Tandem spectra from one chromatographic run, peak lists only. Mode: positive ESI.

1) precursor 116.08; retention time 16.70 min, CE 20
70.07 / 100; 71.07 / 5; 116.08 / 8

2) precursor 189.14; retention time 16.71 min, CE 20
84.09 / 100; 130.09 / 22; 144.12 / 49; 172.11 / 13; 189.14 / 43

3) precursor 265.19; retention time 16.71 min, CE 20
70.07 / 24; 115.09 / 16; 116.08 / 56; 133.10 / 100; 134.11 / 8

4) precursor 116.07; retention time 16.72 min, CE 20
70.07 / 100; 116.08 / 10

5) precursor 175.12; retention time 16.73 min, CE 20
70.07 / 100; 118.09 / 56

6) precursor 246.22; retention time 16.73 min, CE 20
70.07 / 30; 114.07 / 32; 246.21 / 100

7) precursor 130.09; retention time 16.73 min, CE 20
70.07 / 100; 115.09 / 3; 116.08 / 19

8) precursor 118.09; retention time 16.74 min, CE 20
70.07 / 100; 118.09 / 61

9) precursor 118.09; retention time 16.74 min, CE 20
70.07 / 100; 118.09 / 87

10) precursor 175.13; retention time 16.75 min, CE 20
70.07 / 100; 116.08 / 38; 118.09 / 33

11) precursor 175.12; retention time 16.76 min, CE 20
70.07 / 100; 118.09 / 38; 175.13 / 40

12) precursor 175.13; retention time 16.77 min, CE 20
70.07 / 100

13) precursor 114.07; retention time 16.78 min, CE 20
70.07 / 100

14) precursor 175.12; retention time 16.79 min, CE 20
70.07 / 100; 116.08 / 20; 118.09 / 21; 175.13 / 25

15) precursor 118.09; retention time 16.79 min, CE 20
70.07 / 100; 118.09 / 92

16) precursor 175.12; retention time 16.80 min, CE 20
70.07 / 100; 116.08 / 15; 175.13 / 26

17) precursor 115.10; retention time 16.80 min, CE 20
70.07 / 100

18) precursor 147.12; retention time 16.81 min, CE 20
84.08 / 100; 130.09 / 24

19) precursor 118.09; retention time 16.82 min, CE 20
70.07 / 73; 118.09 / 100

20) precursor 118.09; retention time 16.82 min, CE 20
70.07 / 59; 118.09 / 100

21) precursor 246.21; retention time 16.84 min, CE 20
88.08 / 27; 246.21 / 100

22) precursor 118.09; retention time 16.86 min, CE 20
70.07 / 50; 118.09 / 100

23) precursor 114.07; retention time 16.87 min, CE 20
70.07 / 100

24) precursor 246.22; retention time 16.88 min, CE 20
88.08 / 31; 246.21 / 100

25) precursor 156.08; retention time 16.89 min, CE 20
98.98 / 100; 110.08 / 77

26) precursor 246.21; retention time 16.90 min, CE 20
246.21 / 100

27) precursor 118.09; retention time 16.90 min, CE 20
70.07 / 37; 118.09 / 100

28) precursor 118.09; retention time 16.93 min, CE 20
70.07 / 26; 118.09 / 100

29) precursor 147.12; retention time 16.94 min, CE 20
84.08 / 100

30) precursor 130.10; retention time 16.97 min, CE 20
70.07 / 100; 116.07 / 19

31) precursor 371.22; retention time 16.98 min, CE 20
197.11 / 100

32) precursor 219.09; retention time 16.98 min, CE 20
98.98 / 100

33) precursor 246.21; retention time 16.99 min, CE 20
246.21 / 100

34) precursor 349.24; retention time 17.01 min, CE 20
175.12 / 100

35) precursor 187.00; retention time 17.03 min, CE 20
105.00 / 100

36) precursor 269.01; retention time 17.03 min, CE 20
105.00 / 100; 187.00 / 13

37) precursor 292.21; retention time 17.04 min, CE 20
118.09 / 100; 175.13 / 35

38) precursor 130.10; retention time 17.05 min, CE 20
70.07 / 100

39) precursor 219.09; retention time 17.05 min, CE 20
219.09 / 100

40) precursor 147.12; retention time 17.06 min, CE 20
84.09 / 100; 105.00 / 74

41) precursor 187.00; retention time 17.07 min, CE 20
105.00 / 100; 106.00 / 3

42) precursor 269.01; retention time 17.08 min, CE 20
105.00 / 100; 106.00 / 2; 187.00 / 12

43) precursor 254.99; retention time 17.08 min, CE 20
90.98 / 21; 105.00 / 100; 172.99 / 5

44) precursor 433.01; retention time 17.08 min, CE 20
105.00 / 100; 187.00 / 60; 219.09 / 4; 269.01 / 87; 270.01 / 6

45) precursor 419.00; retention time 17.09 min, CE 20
90.98 / 12; 105.00 / 100; 172.99 / 12; 187.00 / 53; 254.99 / 42; 269.00 / 51

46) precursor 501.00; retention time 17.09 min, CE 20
105.00 / 45; 172.99 / 11; 187.00 / 67; 254.99 / 40; 269.00 / 100; 270.01 / 9; 336.99 / 10; 351.01 / 9; 419.00 / 31; 433.01 / 16

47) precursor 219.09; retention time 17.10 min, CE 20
177.07 / 29; 219.09 / 100

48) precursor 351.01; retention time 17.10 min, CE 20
105.00 / 100; 106.00 / 3; 175.12 / 1; 187.00 / 41; 188.01 / 2; 219.09 / 1; 269.00 / 26; 270.01 / 2

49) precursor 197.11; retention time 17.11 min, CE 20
137.07 / 51; 138.06 / 100; 179.10 / 62

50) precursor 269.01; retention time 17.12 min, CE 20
105.00 / 100; 106.00 / 2; 187.00 / 10

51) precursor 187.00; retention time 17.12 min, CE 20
105.00 / 100; 106.00 / 3

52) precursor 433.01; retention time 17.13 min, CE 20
105.00 / 100; 106.00 / 3; 187.00 / 56; 188.01 / 3; 219.09 / 1; 269.01 / 83; 270.01 / 6; 271.01 / 1; 351.01 / 2; 433.01 / 1

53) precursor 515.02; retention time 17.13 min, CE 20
105.00 / 39; 187.00 / 51; 188.01 / 3; 269.01 / 100; 270.01 / 8; 351.01 / 14; 433.01 / 39; 434.02 / 4; 435.01 / 2; 515.02 / 7

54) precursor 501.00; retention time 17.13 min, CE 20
105.00 / 50; 172.99 / 12; 187.00 / 73; 254.99 / 39; 269.01 / 100; 336.99 / 11; 351.01 / 11; 419.00 / 34; 433.01 / 16; 501.00 / 8

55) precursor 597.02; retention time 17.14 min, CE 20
105.00 / 14; 187.00 / 23; 269.01 / 100; 270.01 / 7; 351.01 / 6; 433.01 / 55; 434.02 / 7; 515.02 / 32; 516.02 / 4; 597.02 / 6

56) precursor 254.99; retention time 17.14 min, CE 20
90.98 / 29; 105.00 / 100; 106.00 / 3; 172.99 / 6; 187.00 / 7

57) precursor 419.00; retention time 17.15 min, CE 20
90.98 / 9; 105.00 / 100; 106.00 / 2; 172.99 / 9; 187.00 / 54; 188.01 / 3; 254.99 / 34; 269.01 / 40; 270.01 / 4

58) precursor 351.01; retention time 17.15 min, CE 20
105.00 / 100; 106.00 / 2; 187.00 / 37; 188.01 / 1; 269.01 / 23; 270.01 / 1

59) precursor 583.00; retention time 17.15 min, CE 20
105.00 / 20; 187.00 / 38; 254.99 / 38; 269.01 / 100; 270.01 / 6; 351.01 / 6; 419.00 / 39; 433.01 / 28; 501.00 / 30; 515.02 / 14

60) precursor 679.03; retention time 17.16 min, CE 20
187.00 / 10; 269.00 / 100; 270.01 / 8; 351.01 / 15; 433.01 / 65; 434.02 / 6; 515.02 / 89; 516.02 / 11; 597.02 / 11; 679.02 / 22

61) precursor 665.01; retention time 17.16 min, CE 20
187.00 / 18; 254.99 / 32; 269.01 / 100; 351.01 / 12; 419.00 / 25; 433.01 / 42; 501.00 / 54; 515.02 / 49; 583.01 / 10; 665.01 / 13

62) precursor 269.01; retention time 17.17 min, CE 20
105.00 / 100; 106.00 / 2; 187.00 / 9

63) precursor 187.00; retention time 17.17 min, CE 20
105.00 / 100; 106.00 / 2

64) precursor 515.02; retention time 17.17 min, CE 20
105.00 / 39; 187.00 / 66; 188.00 / 3; 269.01 / 100; 270.01 / 6; 271.01 / 1; 351.01 / 13; 433.01 / 43; 434.01 / 5; 515.02 / 6

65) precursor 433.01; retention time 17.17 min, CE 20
105.00 / 100; 106.00 / 2; 187.00 / 65; 188.01 / 3; 269.01 / 76; 270.01 / 5; 351.01 / 2; 433.01 / 2

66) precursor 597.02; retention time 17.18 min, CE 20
105.00 / 12; 187.00 / 25; 269.01 / 100; 270.01 / 7; 351.01 / 7; 433.01 / 48; 434.02 / 5; 515.02 / 28; 516.02 / 5; 597.02 / 5

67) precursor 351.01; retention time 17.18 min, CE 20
105.00 / 100; 106.00 / 2; 187.00 / 38; 188.01 / 1; 269.01 / 24; 270.01 / 2

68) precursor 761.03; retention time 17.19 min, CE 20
269.00 / 76; 351.01 / 17; 433.01 / 100; 434.02 / 13; 515.02 / 81; 516.02 / 13; 597.02 / 62; 598.02 / 10; 679.02 / 18; 761.03 / 27

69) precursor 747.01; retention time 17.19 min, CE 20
254.99 / 24; 269.00 / 100; 351.01 / 17; 419.00 / 40; 433.01 / 69; 501.00 / 46; 515.02 / 53; 583.01 / 43; 597.02 / 29; 747.01 / 28

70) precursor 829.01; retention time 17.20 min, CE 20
269.01 / 57; 351.01 / 17; 419.00 / 34; 433.01 / 65; 501.00 / 65; 515.02 / 100; 597.02 / 18; 665.01 / 35; 679.02 / 20; 829.02 / 47

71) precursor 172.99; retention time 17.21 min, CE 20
70.07 / 100; 90.98 / 10; 105.00 / 18; 112.09 / 4; 116.08 / 28; 130.10 / 14; 158.10 / 6

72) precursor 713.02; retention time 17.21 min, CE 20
187.00 / 20; 269.01 / 100; 351.01 / 16; 383.09 / 9; 419.00 / 14; 433.01 / 54; 501.00 / 23; 515.02 / 55; 516.02 / 13; 597.02 / 16

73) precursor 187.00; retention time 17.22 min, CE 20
105.00 / 100; 106.00 / 3

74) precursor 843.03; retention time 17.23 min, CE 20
269.01 / 21; 351.01 / 9; 433.01 / 57; 515.02 / 100; 516.02 / 14; 597.02 / 22; 679.03 / 31; 680.03 / 7; 761.02 / 9; 843.03 / 39

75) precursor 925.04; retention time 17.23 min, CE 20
269.00 / 24; 433.01 / 54; 515.01 / 100; 516.02 / 17; 597.02 / 56; 598.02 / 11; 679.03 / 36; 761.03 / 41; 843.03 / 27; 925.04 / 50

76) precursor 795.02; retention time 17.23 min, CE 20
187.00 / 17; 269.01 / 80; 351.01 / 17; 419.00 / 19; 433.01 / 87; 501.00 / 35; 515.02 / 100; 516.02 / 16; 597.02 / 31; 679.02 / 19

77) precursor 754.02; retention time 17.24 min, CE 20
187.00 / 16; 269.01 / 95; 351.01 / 25; 419.00 / 16; 433.01 / 80; 434.02 / 14; 501.00 / 42; 515.02 / 100; 597.02 / 19; 679.03 / 16

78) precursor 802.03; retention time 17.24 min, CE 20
269.01 / 58; 351.01 / 10; 433.01 / 74; 434.02 / 9; 515.02 / 100; 516.02 / 8; 597.02 / 27; 679.03 / 27; 761.03 / 12

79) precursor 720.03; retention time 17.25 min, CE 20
105.00 / 8; 187.00 / 21; 269.01 / 100; 351.01 / 16; 433.01 / 86; 434.01 / 10; 515.02 / 91; 516.02 / 12; 597.02 / 22; 679.02 / 17

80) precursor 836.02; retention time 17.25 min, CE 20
269.01 / 71; 351.01 / 15; 419.00 / 15; 433.01 / 83; 501.00 / 24; 515.02 / 100; 597.02 / 34; 679.02 / 31; 761.02 / 21; 829.02 / 18

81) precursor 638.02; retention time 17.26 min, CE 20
105.00 / 15; 187.00 / 25; 269.01 / 100; 270.01 / 8; 351.01 / 11; 433.01 / 54; 434.02 / 6; 515.02 / 50; 516.02 / 6; 597.02 / 17

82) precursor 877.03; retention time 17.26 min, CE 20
269.00 / 53; 433.01 / 50; 501.00 / 26; 515.02 / 100; 597.02 / 36; 679.02 / 32; 747.01 / 18; 761.04 / 20; 829.02 / 20; 843.03 / 20

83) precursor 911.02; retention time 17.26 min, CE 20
269.01 / 41; 433.01 / 51; 501.00 / 36; 515.02 / 100; 583.00 / 24; 597.02 / 26; 665.00 / 22; 747.01 / 26; 829.01 / 22; 911.02 / 40

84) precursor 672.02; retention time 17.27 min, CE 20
105.00 / 13; 187.00 / 21; 254.99 / 11; 269.01 / 100; 351.01 / 13; 419.00 / 15; 433.01 / 61; 501.00 / 21; 515.02 / 43; 597.02 / 14

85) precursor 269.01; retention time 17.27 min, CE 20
105.00 / 100; 106.00 / 5; 107.00 / 1; 123.01 / 1; 187.00 / 26; 188.01 / 1

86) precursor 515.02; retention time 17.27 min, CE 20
105.00 / 34; 187.00 / 61; 188.00 / 3; 269.01 / 100; 270.01 / 8; 351.01 / 15; 352.01 / 1; 433.01 / 41; 434.02 / 4; 515.02 / 8

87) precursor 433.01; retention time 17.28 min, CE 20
105.00 / 100; 106.00 / 2; 187.00 / 63; 188.01 / 3; 269.01 / 76; 270.01 / 4; 271.01 / 1; 351.01 / 2; 433.01 / 2

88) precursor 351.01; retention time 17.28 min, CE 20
105.00 / 100; 106.00 / 2; 187.00 / 35; 188.00 / 2; 269.01 / 21; 270.01 / 1

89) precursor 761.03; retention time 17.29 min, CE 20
269.01 / 69; 351.01 / 18; 433.01 / 100; 434.02 / 12; 515.02 / 87; 516.02 / 9; 597.02 / 60; 598.02 / 9; 679.02 / 21; 761.03 / 26

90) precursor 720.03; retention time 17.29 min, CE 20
105.00 / 8; 187.00 / 17; 269.01 / 100; 351.01 / 19; 433.01 / 89; 434.02 / 12; 515.02 / 94; 516.02 / 12; 597.02 / 25; 679.02 / 17

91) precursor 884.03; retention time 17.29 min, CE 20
269.00 / 36; 351.01 / 8; 433.01 / 65; 434.02 / 10; 515.02 / 100; 516.02 / 14; 597.02 / 34; 679.02 / 31; 761.02 / 28; 843.03 / 24

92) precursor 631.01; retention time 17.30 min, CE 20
105.00 / 18; 187.00 / 23; 254.99 / 13; 269.01 / 100; 351.01 / 11; 419.00 / 14; 433.01 / 44; 501.00 / 13; 515.02 / 28; 597.02 / 9

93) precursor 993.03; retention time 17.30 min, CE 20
433.02 / 53; 501.00 / 42; 515.02 / 100; 597.02 / 33; 665.01 / 54; 679.03 / 55; 761.03 / 30; 829.01 / 54; 843.04 / 35; 993.02 / 90

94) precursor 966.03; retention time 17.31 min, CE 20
269.01 / 27; 433.01 / 53; 515.02 / 100; 516.02 / 13; 597.02 / 38; 679.02 / 40; 761.02 / 32; 843.03 / 28; 925.03 / 21

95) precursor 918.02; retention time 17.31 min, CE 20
269.00 / 38; 433.01 / 52; 501.00 / 19; 515.02 / 100; 516.02 / 13; 597.02 / 39; 679.03 / 35; 761.03 / 22; 829.02 / 16; 843.03 / 36

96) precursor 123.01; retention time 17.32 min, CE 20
81.04 / 100

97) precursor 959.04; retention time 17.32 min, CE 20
269.00 / 35; 433.01 / 53; 501.00 / 20; 515.02 / 100; 597.02 / 37; 679.02 / 28; 761.03 / 29; 843.03 / 24; 925.04 / 20

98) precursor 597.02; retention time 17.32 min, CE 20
105.00 / 14; 187.00 / 29; 269.01 / 100; 270.01 / 7; 351.01 / 6; 433.01 / 45; 434.02 / 5; 515.02 / 36; 516.02 / 4; 597.02 / 6

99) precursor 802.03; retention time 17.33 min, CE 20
269.01 / 63; 351.01 / 14; 433.01 / 67; 434.02 / 8; 515.02 / 100; 516.02 / 15; 597.02 / 35; 679.03 / 24; 680.03 / 5; 761.02 / 19

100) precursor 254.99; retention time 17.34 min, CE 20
90.98 / 22; 105.00 / 100; 106.00 / 2; 172.99 / 3; 187.00 / 6

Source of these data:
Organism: Homo sapiens
Instrument: Bruker Impact II QqTOF
This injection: method: HILIC; SeQuant ZIC-pHILIC Column; Bruker Impact II QqTOF; material: serum; clinical group: decompensated NAFLD-related cirrhosis; chromatography: HILIC; SeQuant ZIC-pHILIC Column
Dataset: Cirrhosis-related metabolomics study
Accession: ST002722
